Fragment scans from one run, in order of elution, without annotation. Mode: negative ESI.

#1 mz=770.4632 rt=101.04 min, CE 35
249.192|0.04, 267.249|0.59, 275.284|0.12, 279.291|0.15, 293.296|0.97,
311.194|1.00, 429.203|0.12, 447.251|0.17, 476.295|0.20, 490.238|0.26,
508.391|0.07, 686.437|0.06, 751.703|0.10, 752.455|0.15

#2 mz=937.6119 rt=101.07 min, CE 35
625.784|0.05, 626.563|0.05, 682.976|0.06, 683.656|0.88, 684.591|0.76,
685.583|0.22, 686.652|0.11, 687.659|0.05, 699.711|0.10, 700.603|0.15,
712.773|0.05, 921.761|0.57, 922.829|1.00, 923.979|0.21

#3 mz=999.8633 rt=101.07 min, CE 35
564.424|0.05, 670.121|0.07, 688.368|0.07, 715.698|0.06, 909.395|0.07,
968.406|0.05, 982.677|1.00, 983.591|0.24

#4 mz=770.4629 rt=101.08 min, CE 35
249.200|0.09, 267.230|0.67, 275.239|0.08, 279.246|0.25, 293.214|1.00,
311.210|0.93, 429.219|0.13, 447.309|0.17, 476.398|0.18, 490.179|0.30,
508.364|0.07, 725.764|0.06, 751.661|0.05, 752.420|0.10

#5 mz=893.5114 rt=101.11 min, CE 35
453.440|0.18, 639.941|0.18, 747.613|0.16, 763.375|0.19, 808.042|0.13,
847.346|0.18, 856.474|1.00, 857.397|0.72, 858.049|0.17, 861.390|0.13,
874.793|0.20, 875.793|0.37, 876.649|0.13, 878.026|0.16

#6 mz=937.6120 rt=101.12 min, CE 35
625.557|0.07, 682.527|0.04, 683.635|0.76, 684.545|0.79, 685.510|0.23,
686.655|0.18, 699.690|0.10, 700.789|0.10, 701.821|0.06, 920.490|0.04,
921.809|0.35, 922.885|1.00, 924.027|0.08

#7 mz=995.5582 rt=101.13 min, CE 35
412.404|0.28, 710.637|0.34, 711.583|0.23, 718.793|0.42, 748.803|0.25,
787.335|0.42, 861.763|0.23, 930.724|0.55, 931.325|0.47, 936.861|0.59,
956.290|0.37, 962.663|0.62, 974.925|0.31, 978.571|1.00

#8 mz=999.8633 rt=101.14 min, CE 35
359.205|0.06, 599.025|0.07, 655.392|0.09, 673.884|0.06, 866.889|0.06,
926.302|0.10, 932.093|0.09, 954.328|0.08, 957.947|0.05, 968.470|0.07,
972.502|0.05, 979.740|0.07, 982.525|1.00, 983.768|0.19

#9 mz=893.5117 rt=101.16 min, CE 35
664.038|0.19, 777.748|0.22, 831.732|0.21, 833.800|0.25, 847.760|0.22,
853.633|0.18, 856.444|1.00, 857.595|0.91, 874.230|0.58, 875.400|0.45,
876.111|0.26, 876.908|0.19, 877.597|0.20, 878.649|0.21

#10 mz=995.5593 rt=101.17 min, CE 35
554.217|0.06, 700.372|0.11, 720.624|0.04, 749.766|0.06, 930.972|1.00,
974.723|0.18, 977.666|0.46, 978.507|0.13

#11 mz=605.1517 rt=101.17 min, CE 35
269.109|1.00, 311.132|0.05, 443.182|0.05, 473.154|0.30, 545.276|0.32,
561.526|0.04, 563.235|0.68, 587.351|0.06

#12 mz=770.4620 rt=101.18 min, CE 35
249.178|0.07, 267.236|0.56, 275.231|0.16, 279.175|0.12, 293.205|1.00,
311.233|0.81, 429.168|0.12, 447.234|0.20, 476.345|0.26, 490.326|0.28,
508.422|0.05, 709.814|0.06, 725.936|0.05, 752.380|0.16

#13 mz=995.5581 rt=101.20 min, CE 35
548.727|0.06, 682.135|0.08, 734.361|0.06, 930.994|1.00, 950.898|0.09,
953.949|0.06, 975.133|0.11, 976.863|0.14, 977.712|0.08, 978.683|0.05

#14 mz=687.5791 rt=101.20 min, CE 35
255.289|0.07, 279.296|0.05, 280.311|0.07, 281.321|0.15, 449.364|0.05,
641.697|1.00, 643.422|0.10, 669.222|0.08

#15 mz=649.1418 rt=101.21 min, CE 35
563.449|0.07, 586.602|0.08, 587.642|0.27, 593.446|0.17, 594.465|0.11,
603.164|0.19, 603.942|0.07, 604.761|0.14, 605.379|1.00, 612.117|0.06,
613.620|0.16, 630.598|0.17, 631.726|0.74, 633.809|0.08

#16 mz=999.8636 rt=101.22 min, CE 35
562.990|0.05, 722.392|0.09, 747.567|0.05, 785.332|0.17, 857.438|0.11,
898.846|0.05, 927.051|0.04, 939.848|0.16, 951.577|0.18, 957.142|0.05,
965.413|0.12, 983.638|1.00, 984.273|0.10

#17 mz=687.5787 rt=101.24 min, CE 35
255.220|0.13, 279.263|0.07, 281.300|0.17, 449.272|0.04, 627.396|0.05,
641.764|1.00, 643.157|0.14, 669.064|0.10

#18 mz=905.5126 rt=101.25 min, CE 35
348.426|0.16, 404.907|0.47, 504.318|0.23, 544.318|0.37, 561.732|0.29,
601.685|0.26, 653.604|0.23, 736.702|0.17, 776.026|0.21, 780.856|1.00,
802.053|0.18, 886.423|0.30, 887.184|0.23, 887.914|0.21

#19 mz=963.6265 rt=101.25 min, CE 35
293.270|0.33, 342.820|0.51, 454.816|0.40, 647.998|0.39, 649.255|0.40,
675.884|0.72, 692.826|0.36, 705.286|0.47, 791.614|0.41, 811.435|0.34,
874.264|1.00, 888.293|0.80, 918.489|0.41, 947.577|0.40

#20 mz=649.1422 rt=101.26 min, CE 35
395.251|0.05, 417.196|0.10, 519.341|0.05, 585.564|0.06, 587.594|0.20,
588.570|0.05, 591.387|0.07, 594.453|0.38, 595.451|0.08, 603.543|0.17,
605.298|1.00, 613.512|0.06, 630.711|0.19, 631.576|0.66

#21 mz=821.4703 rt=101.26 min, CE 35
277.339|0.74, 594.968|0.25, 690.174|0.21, 760.157|0.42, 761.161|0.23,
761.930|0.62, 763.042|0.29, 763.720|0.71, 774.438|0.33, 775.317|0.96,
777.668|0.37, 786.261|0.22, 802.769|1.00, 803.889|0.79

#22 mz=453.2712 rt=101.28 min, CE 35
395.397|0.06, 407.279|1.00, 409.493|0.08, 434.765|0.07, 435.502|0.30

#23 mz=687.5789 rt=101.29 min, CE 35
255.234|0.23, 280.278|0.07, 449.406|0.08, 641.610|1.00, 642.217|0.04,
643.329|0.05, 669.426|0.11

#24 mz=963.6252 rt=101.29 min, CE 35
338.236|0.26, 443.281|0.21, 543.266|0.23, 577.867|0.25, 605.674|0.38,
731.674|0.17, 732.677|0.18, 767.234|0.16, 894.902|0.24, 897.916|0.18,
933.487|0.68, 942.905|1.00, 943.812|0.71, 947.643|0.36

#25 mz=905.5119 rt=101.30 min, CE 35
369.724|0.54, 495.367|0.27, 574.352|0.27, 713.141|0.52, 800.014|0.20,
826.629|0.22, 843.917|0.42, 846.165|0.18, 858.545|0.20, 859.541|0.25,
885.926|0.63, 886.556|0.81, 887.743|1.00, 889.860|0.53

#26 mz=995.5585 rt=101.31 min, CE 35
421.701|0.31, 468.471|0.24, 631.024|0.55, 697.073|0.37, 743.313|0.25,
749.077|0.43, 757.132|0.40, 915.467|0.29, 931.693|0.24, 963.502|0.22,
975.975|0.45, 976.875|0.32, 977.889|0.45, 978.693|1.00

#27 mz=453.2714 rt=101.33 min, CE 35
389.433|0.04, 391.412|0.38, 393.438|0.04, 395.338|0.08, 407.334|1.00,
409.218|0.16, 417.419|0.06, 434.791|0.09, 435.457|0.48

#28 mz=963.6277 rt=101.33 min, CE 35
328.405|0.45, 625.434|0.35, 673.942|0.65, 677.763|0.17, 745.497|0.19,
855.139|0.19, 883.539|0.38, 904.423|1.00, 918.783|0.57, 920.220|0.33,
926.978|0.50, 935.537|0.40, 943.453|0.96, 945.902|0.23

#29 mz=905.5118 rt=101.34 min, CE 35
292.783|0.62, 587.372|0.40, 651.236|0.63, 776.104|0.41, 781.473|0.75,
786.180|0.56, 792.145|0.75, 835.177|0.60, 840.649|0.47, 844.943|0.48,
861.147|0.41, 886.193|0.97, 886.987|0.59, 887.750|1.00

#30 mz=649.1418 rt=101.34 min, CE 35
395.482|0.12, 519.332|0.10, 563.278|0.13, 587.668|0.49, 589.534|0.14,
591.743|0.11, 594.500|0.46, 603.526|0.31, 604.466|0.18, 605.129|0.86,
605.755|0.49, 613.179|0.12, 631.057|1.00, 631.756|0.39

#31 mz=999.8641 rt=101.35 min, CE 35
353.218|0.08, 468.766|0.14, 763.213|0.09, 921.785|0.07, 939.920|0.12,
943.443|0.15, 957.274|0.16, 965.714|0.08, 966.692|0.31, 969.389|0.28,
981.787|0.34, 983.539|1.00, 984.439|0.90, 997.888|0.10

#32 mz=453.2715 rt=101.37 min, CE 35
389.476|0.07, 391.469|0.51, 393.466|0.04, 395.430|0.13, 407.359|1.00,
408.470|0.09, 434.690|0.12, 435.481|0.64

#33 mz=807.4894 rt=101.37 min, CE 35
619.725|0.16, 647.835|0.15, 715.469|0.17, 719.715|0.17, 747.303|0.44,
749.175|0.34, 760.392|0.12, 761.344|0.57, 762.612|0.18, 763.518|0.32,
771.670|0.21, 775.753|0.17, 788.609|0.45, 789.640|1.00

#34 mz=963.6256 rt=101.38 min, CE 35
385.357|0.19, 440.522|0.26, 492.848|0.16, 617.168|0.16, 683.655|0.38,
688.846|0.16, 706.578|0.15, 733.589|0.18, 753.994|0.18, 778.079|0.39,
905.145|0.17, 919.419|0.23, 946.169|1.00, 949.982|0.38

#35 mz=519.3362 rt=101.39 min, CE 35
265.141|0.16, 475.310|0.35, 476.313|0.11, 501.343|1.00, 502.436|0.33,
503.383|0.38, 504.361|0.15

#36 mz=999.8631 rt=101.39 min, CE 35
399.325|0.12, 720.940|0.06, 735.953|0.05, 757.745|0.08, 766.988|0.06,
801.526|0.04, 940.168|0.06, 942.017|0.06, 956.304|0.05, 957.800|0.04,
983.763|1.00, 984.631|0.27, 985.771|0.30

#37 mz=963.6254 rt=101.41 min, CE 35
429.238|0.33, 602.354|0.54, 681.910|0.34, 710.036|0.37, 711.756|1.00,
726.727|0.61, 731.176|0.22, 760.957|0.30, 762.417|0.20, 812.556|0.32,
904.790|0.33, 918.594|0.26, 946.319|0.79, 949.758|0.22

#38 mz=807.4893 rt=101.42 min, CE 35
439.215|0.15, 549.622|0.17, 645.642|0.16, 717.779|0.16, 719.999|0.13,
744.667|0.19, 747.684|0.38, 748.735|0.19, 761.079|0.67, 761.786|0.42,
763.743|0.22, 771.785|0.12, 788.662|0.62, 789.813|1.00

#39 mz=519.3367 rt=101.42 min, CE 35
265.028|0.15, 475.364|0.36, 476.372|0.13, 501.369|1.00, 502.380|0.33,
503.394|0.46, 504.377|0.13

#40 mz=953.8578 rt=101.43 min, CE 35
699.625|0.70, 937.186|0.05, 937.843|1.00

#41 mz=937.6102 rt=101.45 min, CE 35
625.771|0.05, 683.566|1.00, 684.798|0.07, 685.787|0.12, 699.704|0.15,
711.704|0.04, 921.194|0.11, 921.836|0.84, 922.830|0.05, 936.084|0.07

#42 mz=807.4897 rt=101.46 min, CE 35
329.330|0.14, 661.959|0.11, 673.717|0.11, 717.797|0.11, 734.510|0.10,
745.370|0.12, 747.484|0.11, 760.746|0.53, 761.531|0.74, 762.831|0.31,
763.657|0.17, 771.671|0.18, 788.535|0.42, 789.714|1.00

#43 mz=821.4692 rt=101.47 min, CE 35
677.307|0.10, 775.298|1.00, 802.632|0.07, 803.569|0.14

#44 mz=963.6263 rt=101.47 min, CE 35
443.171|0.32, 493.243|0.58, 521.157|0.19, 626.492|0.16, 761.211|0.19,
792.181|1.00, 819.627|0.47, 899.232|0.15, 921.851|0.15

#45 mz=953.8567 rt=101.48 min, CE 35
699.720|0.89, 937.814|1.00

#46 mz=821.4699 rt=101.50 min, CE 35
249.284|0.05, 445.399|0.04, 677.245|0.13, 774.648|0.10, 775.286|1.00,
802.773|0.07, 803.774|0.04

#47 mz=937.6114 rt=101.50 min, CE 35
625.647|0.06, 683.617|1.00, 684.667|0.04, 685.637|0.10, 699.638|0.11,
921.761|0.99, 935.753|0.06

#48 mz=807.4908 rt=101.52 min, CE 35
478.196|0.25, 555.149|0.08, 675.880|0.08, 731.616|0.14, 733.582|0.10,
744.774|0.08, 747.193|0.15, 748.597|0.28, 750.773|0.10, 761.974|0.13,
763.719|0.34, 777.633|0.22, 789.827|0.77, 790.624|1.00

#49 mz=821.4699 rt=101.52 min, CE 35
446.230|0.05, 678.143|0.11, 775.714|0.30, 776.324|1.00, 786.635|0.07,
803.697|0.20, 804.682|0.10

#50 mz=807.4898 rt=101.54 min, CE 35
705.562|0.14, 729.806|0.23, 745.524|0.29, 746.953|0.12, 748.187|0.45,
749.361|0.19, 761.471|0.50, 762.497|0.41, 763.723|0.20, 766.528|0.13,
772.230|0.18, 777.607|0.46, 789.722|0.83, 790.609|1.00

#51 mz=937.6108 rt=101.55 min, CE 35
683.570|1.00, 685.721|0.13, 699.630|0.10, 921.752|0.78

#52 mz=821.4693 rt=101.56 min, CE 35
445.162|0.04, 678.371|0.10, 762.500|0.04, 775.186|0.09, 776.261|1.00,
786.491|0.07, 803.636|0.17

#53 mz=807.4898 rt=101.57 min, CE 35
479.406|0.26, 537.414|0.29, 549.674|0.23, 725.029|0.25, 734.875|0.20,
748.470|0.18, 749.201|0.39, 751.628|0.24, 763.390|0.25, 764.846|0.20,
775.697|0.17, 777.211|0.29, 791.145|1.00, 791.829|0.47

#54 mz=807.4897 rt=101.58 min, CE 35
478.408|0.15, 537.650|0.10, 728.090|0.13, 747.820|0.17, 748.764|0.13,
749.532|0.15, 761.568|0.24, 762.446|0.27, 763.829|0.28, 765.772|0.10,
771.527|0.14, 777.460|0.26, 789.841|1.00, 790.761|0.38

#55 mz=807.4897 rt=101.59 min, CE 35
479.465|0.20, 705.650|0.24, 721.115|0.28, 725.069|0.32, 735.271|0.19,
741.493|0.40, 749.750|0.23, 764.859|0.30, 765.612|0.23, 777.482|1.00,
778.537|0.22, 790.649|0.38, 791.471|0.96, 792.096|0.20

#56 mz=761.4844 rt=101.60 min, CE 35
249.282|0.40, 275.151|0.85, 293.204|0.55, 507.405|0.27, 508.348|0.27,
511.118|0.30, 699.709|0.24, 714.526|0.38, 715.609|0.38, 716.832|0.28,
717.744|0.39, 741.126|0.43, 743.741|1.00, 745.617|0.29

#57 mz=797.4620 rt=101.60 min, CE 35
249.280|0.83, 253.126|0.39, 293.330|0.45, 485.094|0.42, 511.233|0.36,
525.477|0.23, 624.982|0.26, 736.621|0.51, 737.570|0.25, 750.592|0.68,
751.406|1.00, 761.263|0.48, 778.596|0.49, 779.507|0.31

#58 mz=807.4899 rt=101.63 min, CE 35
381.241|0.32, 423.505|0.32, 537.513|0.34, 609.617|0.37, 709.442|0.29,
721.482|0.41, 724.996|0.42, 741.332|0.37, 749.229|0.62, 763.604|0.36,
764.951|0.33, 777.551|1.00, 790.684|0.57, 791.661|0.66

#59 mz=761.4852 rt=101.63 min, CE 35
249.193|0.58, 275.314|0.84, 293.277|0.76, 507.266|0.60, 508.396|0.47,
510.970|0.56, 699.752|0.32, 714.299|0.59, 715.512|0.36, 717.748|0.36,
740.782|0.42, 743.574|1.00, 745.619|0.36, 746.602|0.33

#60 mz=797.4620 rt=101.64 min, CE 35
249.149|0.85, 275.243|0.76, 293.280|0.46, 440.838|0.20, 485.082|0.34,
538.772|0.21, 616.517|0.24, 692.784|0.24, 750.507|1.00, 751.384|0.49,
752.809|0.22, 760.614|0.27, 778.706|0.70, 779.545|0.34

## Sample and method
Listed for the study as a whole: Petroselinum crispum, blank sample
Acquired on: LTQ-FT (Thermo Fisher Scientific)
Sample: treatment: greenhouse grown, 34S labeled; tissue: shoot; organism: Petroselinum crispum; cultivar: Paramount
Project: LC-MS analysis of parsley
Repository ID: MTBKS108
